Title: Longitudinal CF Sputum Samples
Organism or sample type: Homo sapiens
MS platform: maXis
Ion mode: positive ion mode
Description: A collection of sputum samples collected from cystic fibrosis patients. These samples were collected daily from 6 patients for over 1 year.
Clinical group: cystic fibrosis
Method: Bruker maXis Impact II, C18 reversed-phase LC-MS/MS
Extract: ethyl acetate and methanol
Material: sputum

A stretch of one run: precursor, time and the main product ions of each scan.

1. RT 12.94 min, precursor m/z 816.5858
87.0996,37|121.0944,34|125.1264,31|129.0782,32|131.0907,34|146.9809,224|164.0051,42|175.1459,47|184.0736,1000|185.0750,101|207.9971,39|295.1949,32|307.2992,47|611.5402,88|612.5378,34|613.5412,36|633.5162,251|634.5201,115|653.5358,37|755.4810,33|757.5139,870|757.7233,34|758.5167,473|759.5175,142|761.5444,39|807.5645,34|813.6022,57|816.5865,841

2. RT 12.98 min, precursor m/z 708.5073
137.0571,44|184.0715,1000|185.0764,56|209.1182,54|220.2095,53|265.2617,83|271.1059,46|279.1816,46|309.3039,52|335.2177,49|495.2619,252|496.2570,88|513.2652,46|551.3240,502|552.3278,184|564.5561,53|593.4625,44|607.3875,333|608.4063,207|609.3956,136|634.7515,50|640.4844,59|641.4897,60|663.4579,306|664.4518,48|665.4623,90|704.5853,52|705.5421,45

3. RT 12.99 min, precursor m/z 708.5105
89.0589,34|184.0718,505|364.2614,38|439.1972,57|440.1982,52|495.2612,439|496.2866,85|497.2754,61|546.4108,31|551.3258,818|551.4385,32|552.3293,214|553.3331,43|602.8879,46|607.3916,1000|608.3953,340|609.4062,70|610.3988,58|648.4730,35|653.4620,33|653.6391,33|663.4498,679|664.4538,323|665.4587,43|667.8723,38|682.4704,31|686.4412,43|705.5343,41

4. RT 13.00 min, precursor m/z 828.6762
86.0950,34|148.0836,47|164.1172,64|164.9905,29|165.1139,119|166.1080,57|169.0980,50|183.0925,45|184.0733,1000|185.0717,28|301.2006,36|339.2937,33|359.8704,59|361.2238,28|508.9760,28|627.5292,38|645.3031,33|647.4479,38|647.5051,31|686.5480,36|757.4914,30|769.6055,52|773.5048,59|773.5633,28|783.5200,36|825.5630,37|825.6503,40|826.6553,68

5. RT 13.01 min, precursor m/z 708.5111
99.0817,16|167.0726,19|184.0723,179|186.0818,16|340.2960,15|383.1360,36|439.2015,34|440.2030,21|495.2655,341|496.2711,93|528.4849,15|551.3285,744|552.3307,251|553.3271,35|553.3605,24|553.3936,23|607.3894,1000|607.5044,14|608.3950,368|609.3919,66|653.4594,16|663.4526,695|664.4539,416|664.6669,15|665.4595,97|686.4412,17|687.4337,18|708.5200,43

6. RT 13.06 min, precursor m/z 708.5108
184.0728,108|363.1718,12|383.1385,37|439.2043,92|440.2045,29|495.2659,789|496.2689,190|497.2764,40|551.3280,1000|552.3305,322|553.3365,106|607.3906,944|608.3938,376|609.3988,96|663.4514,687|664.4581,243|665.4634,53|666.4695,16|706.5732,16|708.5072,35

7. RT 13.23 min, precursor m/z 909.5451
155.0049,38|184.0717,590|185.0770,76|247.1643,47|248.1430,36|248.1676,55|249.1140,35|283.0181,1000|284.0208,124|286.9931,111|305.0000,33|305.9784,51|341.3056,53|584.5856,30|627.5363,137|628.5456,111|629.5433,187|630.5586,148|649.5148,282|650.5291,74|651.5312,37|668.5319,34|905.7429,46|906.5286,31|906.7372,145|907.5354,138|907.7332,37|909.5474,855

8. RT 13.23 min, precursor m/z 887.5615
91.0536,46|119.0822,56|176.1537,43|184.0741,611|185.0805,62|226.9457,46|267.2575,64|269.2369,52|283.0206,1000|284.0195,135|301.0266,72|339.2884,86|341.3036,473|342.3102,89|362.2730,69|395.3199,90|581.2863,44|603.5307,68|605.5464,149|606.5549,73|625.5258,50|627.5348,792|628.5391,388|629.5544,298|630.5403,99|631.5500,51|885.5452,158|887.5615,262

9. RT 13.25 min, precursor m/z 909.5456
99.1141,32|124.9956,38|184.0720,638|247.1632,92|248.1705,52|283.0185,1000|284.0248,54|285.0332,31|286.9907,141|289.2614,31|627.5379,80|628.5399,162|629.5510,250|630.5510,91|631.5725,46|649.5126,195|650.5182,176|651.5227,35|652.5492,35|667.5120,35|770.5970,40|852.6840,61|906.7257,55|906.7716,35|907.5246,117|907.6994,31|907.7640,38|909.5470,740

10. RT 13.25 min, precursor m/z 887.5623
123.1133,58|163.1496,43|165.1635,47|184.0710,392|185.0740,53|203.1739,83|245.2245,68|269.2276,46|276.9438,39|283.0177,1000|284.0233,103|301.0315,57|341.3035,433|342.2966,69|603.5334,71|604.5333,64|605.5461,139|606.5540,54|627.5329,434|628.5276,276|629.5389,286|630.5523,45|631.5670,41|816.5719,62|819.5477,45|884.5488,47|885.5394,158|887.5716,128

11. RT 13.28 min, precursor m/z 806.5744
86.0932,24|121.0992,17|146.9799,158|184.0715,1000|184.1117,20|185.0790,69|207.9955,27|337.2810,19|361.2774,43|603.5396,24|604.5358,25|605.5538,27|606.5542,22|620.5305,18|623.4952,22|625.5193,82|626.5161,67|627.5350,29|719.4926,18|745.4600,20|746.6021,30|747.4951,88|748.4973,29|749.5182,82|750.5281,43|802.6690,21|803.6780,25|804.5398,36

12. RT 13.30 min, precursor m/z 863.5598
141.1273,72|184.0718,643|185.0783,136|199.1201,114|221.1495,79|264.2714,108|265.2477,81|279.2715,80|339.2894,78|520.5046,120|521.4998,72|601.5185,177|602.5189,208|603.5327,1000|603.7682,76|604.5386,437|605.5502,634|606.5490,214|626.5211,73|629.5450,97|635.5393,94|721.6393,76|743.5610,89|746.5898,120|805.6219,85|806.5789,72|829.4711,102|859.7446,71

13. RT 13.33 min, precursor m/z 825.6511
164.0895,33|184.0721,1000|185.0763,156|196.0761,27|339.2914,24|354.1997,34|366.1345,47|389.3319,29|426.0541,26|442.7546,33|473.1463,30|606.5648,39|627.5204,29|657.2276,34|687.6320,36|730.2587,24|768.6631,22|808.5723,24|809.9849,23|816.9628,31|818.9669,23|821.6254,57|822.4668,23|822.6362,156|822.7808,30|823.0745,28|823.6317,147|825.6541,177

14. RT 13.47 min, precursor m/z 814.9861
168.0657,93|184.0721,1000|185.0758,84|204.0852,119|208.0016,45|274.0914,62|292.0954,48|293.1019,47|339.2911,81|366.1426,166|367.1476,86|474.3824,40|605.5518,55|614.6503,39|627.5366,71|628.5329,41|629.5435,171|630.5554,39|630.6259,60|631.5650,87|632.5721,47|633.5686,39|644.6066,40|671.6246,41|672.6256,51|698.5679,38|750.2036,42|812.6449,52

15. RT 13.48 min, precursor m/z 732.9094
86.0968,199|127.0472,102|141.1001,116|171.1098,152|175.1312,126|184.0724,685|185.0764,102|229.1684,102|249.1183,100|313.2797,132|337.2762,144|339.2868,1000|340.2935,225|392.2925,120|393.3015,105|535.8120,116|589.5554,269|591.5765,431|620.2109,144|642.9443,105|656.4234,111|713.1318,132|717.5752,141|717.8741,171|724.9226,104|725.4053,115|730.5636,123|732.9102,157

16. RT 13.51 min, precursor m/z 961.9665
200.0997,71|227.1685,58|271.1345,61|378.8986,66|499.2070,55|501.6825,69|510.7720,53|677.0421,56|682.3281,55|693.3886,59|775.1026,53|800.5849,94|812.5399,72|820.6893,58|822.2157,53|838.5381,61|859.4670,66|867.2561,86|871.4938,66|883.6844,66|883.8109,60|899.1563,64|903.1407,64|922.0074,134|944.9967,60|959.9666,1000|960.1014,111|961.9713,163

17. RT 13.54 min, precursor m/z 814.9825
136.0694,132|184.0730,1000|204.0888,150|208.0017,165|258.1494,93|274.0912,123|288.1328,100|292.1085,193|339.2922,124|359.2161,80|366.1508,134|406.7111,85|423.1868,80|484.2984,81|488.9285,102|609.3033,108|615.0464,94|627.5243,260|629.5370,179|630.5558,123|669.4056,91|681.0027,90|685.2411,141|760.9932,101|768.2891,132|771.2138,88|783.6231,98|811.6232,86

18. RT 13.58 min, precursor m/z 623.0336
110.0711,193|194.1275,216|200.9810,205|204.1212,231|227.9301,205|231.1141,205|234.9015,174|274.9378,187|282.8045,166|333.9487,229|341.8681,308|353.2064,191|409.2211,180|412.5032,178|413.9765,197|416.7930,185|426.2765,233|442.7430,166|457.9829,180|475.9879,245|477.9850,187|478.7888,168|539.0630,193|540.0021,1000|550.7559,212|558.0084,340|582.9167,239|623.0353,958

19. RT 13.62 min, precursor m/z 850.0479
152.9346,69|173.1252,65|184.0761,107|195.0801,66|221.0868,80|384.2588,68|451.9457,59|452.1890,66|452.2246,119|547.6703,66|550.7927,63|592.8951,80|612.3143,63|620.7582,68|626.3204,72|631.9678,109|643.3077,75|659.6688,82|694.6901,70|697.7264,81|711.6525,85|766.1550,86|766.6609,72|782.5301,75|807.9993,1000|808.9996,140|810.6920,84|850.0473,68

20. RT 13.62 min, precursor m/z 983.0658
250.9362,74|272.9501,94|286.9083,53|416.0250,62|468.1716,60|481.2413,96|582.1789,74|690.8768,65|733.4297,53|750.8632,60|752.3582,85|794.0139,79|797.5995,71|843.4407,58|851.9070,80|904.4492,70|919.9111,77|921.8942,58|922.0062,1000|923.0057,153|944.0090,93|944.9771,80

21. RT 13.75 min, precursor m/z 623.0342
210.0071,194|288.8888,151|292.9210,120|318.2914,111|331.9533,371|351.9314,125|388.2744,153|394.8097,158|433.0003,163|446.8164,141|469.4792,125|475.9960,194|477.9897,341|479.0573,130|481.9668,149|485.0113,120|493.9992,115|503.8692,149|505.2216,122|516.7770,115|517.4290,129|528.9024,124|540.0063,1000|543.1503,156|554.8830,148|558.0227,379|607.2428,118|623.0357,693
